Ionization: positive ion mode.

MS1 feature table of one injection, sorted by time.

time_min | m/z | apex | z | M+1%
8.35 | 272.152 | 2.0e3 | - | -
8.36 | 508.580 | 2.3e3 | 1 | 38
8.37 | 445.331 | 3.4e3 | - | -
8.37 | 341.302 | 2.8e3 | - | -
8.37 | 353.144 | 2.0e3 | - | -
8.38 | 312.090 | 3.8e3 | 1 | 20
8.39 | 633.150 | 3.8e3 | 1 | 63
8.39 | 677.561 | 2.0e3 | - | -
8.39 | 355.069 | 2.0e3 | 1 | 39
8.40 | 163.097 | 2.8e3 | - | -
8.40 | 677.555 | 2.2e3 | - | -
8.41 | 164.118 | 2.4e3 | - | -
8.41 | 271.151 | 2.0e3 | - | -
8.42 | 564.396 | 5.0e3 | - | -
8.42 | 565.400 | 3.7e3 | - | -
8.42 | 566.411 | 5.7e3 | 1 | 39
8.42 | 230.141 | 2.6e3 | - | -
8.43 | 217.104 | 6.8e3 | - | -
8.43 | 218.151 | 2.5e3 | - | -
8.43 | 792.581 | 5.0e3 | 1 | 42
8.43 | 605.436 | 2.2e3 | - | -
8.44 | 261.130 | 6.3e3 | - | -
8.44 | 814.568 | 2.7e3 | - | -
8.44 | 245.099 | 1.9e3 | - | -
8.45 | 776.583 | 6.6e3 | - | -
8.45 | 190.106 | 2.3e3 | - | -
8.45 | 292.113 | 1.9e3 | - | -
8.46 | 685.433 | 1.1e4 | - | -
8.46 | 721.647 | 3.5e3 | 1 | 46
8.46 | 280.098 | 3.3e3 | - | -
8.47 | 737.514 | 5.3e3 | 1 | 45
8.48 | 686.438 | 4.5e3 | 1 | 25
8.48 | 693.491 | 9.1e3 | - | -
8.49 | 357.136 | 7.1e3 | - | -
8.49 | 166.106 | 5.5e3 | - | -
8.49 | 152.118 | 1.9e3 | - | -
8.50 | 672.541 | 2.3e3 | - | -
8.51 | 280.096 | 6.2e3 | - | -
8.51 | 366.375 | 5.2e3 | - | -
8.51 | 132.053 | 3.3e3 | - | -
8.51 | 147.090 | 2.5e3 | - | -
8.51 | 382.316 | 2.5e3 | - | -
8.51 | 767.575 | 5.7e3 | - | -
8.51 | 607.390 | 3.6e3 | - | -
8.51 | 789.557 | 2.3e3 | - | -
8.52 | 788.607 | 6.7e3 | - | -
8.52 | 427.305 | 6.5e3 | - | -
8.52 | 628.514 | 4.2e3 | 1 | 38
8.52 | 516.385 | 3.4e3 | - | -
8.52 | 848.538 | 2.0e3 | 1 | 48
8.52 | 315.182 | 1.8e3 | - | -
8.52 | 584.486 | 6.6e3 | 1 | 32
8.52 | 354.284 | 6.0e3 | - | -
8.52 | 540.461 | 5.6e3 | 1 | 36
8.52 | 383.277 | 4.0e3 | - | -
8.53 | 473.361 | 7.5e3 | 1 | 25
8.53 | 512.428 | 6.7e3 | 1 | 28
8.53 | 770.574 | 2.7e3 | - | -
8.54 | 149.081 | 5.3e3 | - | -
8.54 | 271.151 | 3.2e3 | - | -
8.55 | 638.607 | 5.9e3 | 1 | 46
8.55 | 865.526 | 2.2e3 | - | -
8.55 | 284.295 | 1.8e3 | - | -
8.58 | 190.106 | 2.2e3 | - | -
8.59 | 121.028 | 3.4e3 | - | -
8.60 | 149.022 | 1.1e4 | - | -
8.60 | 413.471 | 1.1e4 | - | -
8.60 | 429.239 | 5.0e3 | 1 | 26
8.60 | 167.032 | 3.5e3 | - | -
8.60 | 688.536 | 3.1e3 | - | -
8.60 | 163.098 | 2.5e3 | - | -
8.61 | 312.152 | 2.0e3 | - | -
8.62 | 230.141 | 2.3e3 | - | -
8.62 | 236.073 | 4.6e3 | - | -
8.63 | 353.143 | 2.2e3 | - | -
8.65 | 217.107 | 5.6e3 | - | -
8.65 | 383.203 | 2.4e3 | - | -
8.65 | 401.341 | 5.3e3 | 1 | 32
8.65 | 626.393 | 2.3e3 | - | -
8.65 | 445.338 | 2.3e3 | - | -
8.66 | 270.279 | 2.4e3 | - | -
8.67 | 459.300 | 7.2e3 | 1 | 31
8.67 | 236.070 | 4.0e3 | - | -
8.67 | 504.364 | 3.5e3 | 1 | 40
8.67 | 218.151 | 2.5e3 | - | -
8.67 | 822.530 | 2.4e3 | - | -
8.67 | 481.284 | 2.2e3 | 1 | 33
8.67 | 403.239 | 2.6e3 | 1 | 36
8.67 | 171.149 | 2.0e3 | - | -
8.69 | 811.608 | 2.2e3 | - | -
8.70 | 735.567 | 2.8e3 | - | -
8.70 | 306.132 | 2.3e3 | - | -
8.72 | 550.627 | 1.2e4 | 1 | 40
8.73 | 136.021 | 4.3e3 | - | -
8.73 | 220.023 | 5.3e3 | - | -
8.75 | 303.304 | 4.5e3 | 1 | 30
8.75 | 270.275 | 2.1e3 | - | -
8.76 | 217.104 | 5.2e3 | - | -
8.76 | 235.043 | 2.8e3 | - | -
8.76 | 282.277 | 2.5e3 | - | -
8.76 | 383.203 | 2.3e3 | - | -
8.77 | 166.106 | 4.7e3 | - | -
8.77 | 164.118 | 2.2e3 | - | -
8.79 | 248.055 | 4.3e3 | - | -
8.81 | 236.073 | 3.5e3 | - | -
8.81 | 788.616 | 2.4e3 | - | -
8.82 | 217.104 | 5.2e3 | - | -
8.83 | 312.325 | 1.0e4 | - | -
8.83 | 406.271 | 2.1e3 | - | -
8.85 | 313.327 | 2.3e3 | 1 | 15
8.85 | 230.141 | 2.1e3 | - | -
8.85 | 706.544 | 2.1e3 | - | -
8.87 | 419.315 | 3.2e3 | 1 | 25
8.88 | 441.297 | 4.3e3 | 1 | 27
8.89 | 706.534 | 2.7e3 | - | -
8.92 | 560.505 | 7.0e3 | 1 | 39
8.92 | 220.026 | 5.4e3 | - | -
8.92 | 560.500 | 6.8e3 | 1 | 40
8.95 | 100.075 | 2.0e3 | - | -
8.97 | 354.288 | 2.4e3 | - | -
8.98 | 755.528 | 2.0e3 | - | -
9.00 | 280.101 | 8.4e3 | - | -
9.00 | 310.312 | 6.3e3 | - | -
9.00 | 316.932 | 6.1e3 | - | -
9.00 | 132.054 | 4.1e3 | - | -
9.00 | 167.992 | 3.6e3 | - | -
9.00 | 122.097 | 2.8e3 | - | -
9.01 | 236.070 | 3.3e3 | - | -
9.01 | 226.157 | 2.3e3 | - | -
9.02 | 664.464 | 3.0e3 | - | -
9.02 | 533.382 | 2.6e3 | - | -
9.02 | 188.957 | 2.6e3 | - | -
9.02 | 756.554 | 2.0e3 | - | -
9.03 | 621.435 | 1.9e3 | - | -
9.03 | 220.023 | 5.8e3 | 1 | 14
9.03 | 199.188 | 3.7e3 | - | -
9.03 | 810.594 | 2.6e3 | - | -
9.04 | 756.542 | 2.0e3 | - | -
9.06 | 226.160 | 2.0e3 | - | -
9.07 | 236.070 | 3.2e3 | - | -
9.07 | 788.608 | 2.1e3 | - | -
9.08 | 450.296 | 2.4e3 | - | -
9.09 | 354.283 | 2.9e3 | - | -
9.10 | 102.091 | 2.3e3 | - | -
9.14 | 756.551 | 1.9e3 | - | -
9.17 | 270.275 | 2.7e3 | - | -
9.17 | 102.092 | 2.4e3 | - | -
9.17 | 669.414 | 2.1e3 | - | -
9.21 | 809.591 | 2.5e3 | - | -
9.23 | 809.583 | 2.9e3 | - | -
9.23 | 236.073 | 3.3e3 | - | -
9.23 | 270.282 | 3.1e3 | - | -
9.24 | 270.279 | 2.8e3 | - | -
9.25 | 235.043 | 2.4e3 | - | -
9.28 | 190.958 | 2.4e3 | - | -
9.28 | 236.070 | 3.6e3 | - | -
9.29 | 768.586 | 2.0e3 | 1 | 46
9.29 | 217.104 | 5.8e3 | - | -
9.30 | 366.374 | 4.1e3 | 1 | 30
9.31 | 664.463 | 2.2e3 | - | -
9.33 | 236.073 | 3.3e3 | - | -
9.33 | 305.155 | 2.6e3 | - | -
9.36 | 230.141 | 1.9e3 | - | -
9.37 | 664.457 | 2.3e3 | - | -
9.38 | 577.413 | 2.2e3 | - | -
9.38 | 669.414 | 2.1e3 | - | -
9.41 | 217.104 | 6.8e3 | - | -
9.41 | 166.103 | 5.2e3 | - | -
9.42 | 664.456 | 2.2e3 | - | -
9.45 | 664.465 | 2.4e3 | - | -
9.45 | 152.118 | 2.1e3 | - | -
9.45 | 270.282 | 2.3e3 | - | -
9.50 | 230.141 | 2.1e3 | - | -
9.50 | 312.329 | 9.0e3 | - | -
9.50 | 310.313 | 6.7e3 | - | -
9.50 | 280.099 | 6.7e3 | - | -
9.50 | 141.000 | 6.4e3 | - | -
9.50 | 167.995 | 6.0e3 | - | -
9.50 | 100.113 | 5.6e3 | - | -
9.50 | 382.316 | 3.0e3 | - | -
9.50 | 179.063 | 2.5e3 | - | -
9.50 | 133.064 | 2.4e3 | - | -
9.50 | 225.197 | 2.2e3 | - | -
9.52 | 236.073 | 3.7e3 | - | -
9.52 | 533.386 | 2.5e3 | - | -
9.53 | 148.087 | 4.4e3 | - | -
9.54 | 664.456 | 2.0e3 | - | -
9.54 | 139.096 | 2.1e3 | - | -
9.55 | 190.107 | 2.1e3 | - | -
9.56 | 569.366 | 2.2e3 | 1 | 41
9.59 | 402.351 | 2.9e3 | 1 | 31
9.59 | 218.151 | 2.5e3 | - | -
9.60 | 809.583 | 2.3e3 | - | -
9.60 | 664.456 | 2.1e3 | - | -
9.62 | 520.380 | 2.8e3 | 1 | 36
9.63 | 133.074 | 1.9e3 | - | -
9.64 | 429.372 | 3.7e3 | 1 | 32
9.64 | 664.466 | 2.4e3 | 1 | 44
9.64 | 218.148 | 1.9e3 | - | -
9.66 | 768.545 | 1.9e3 | - | -
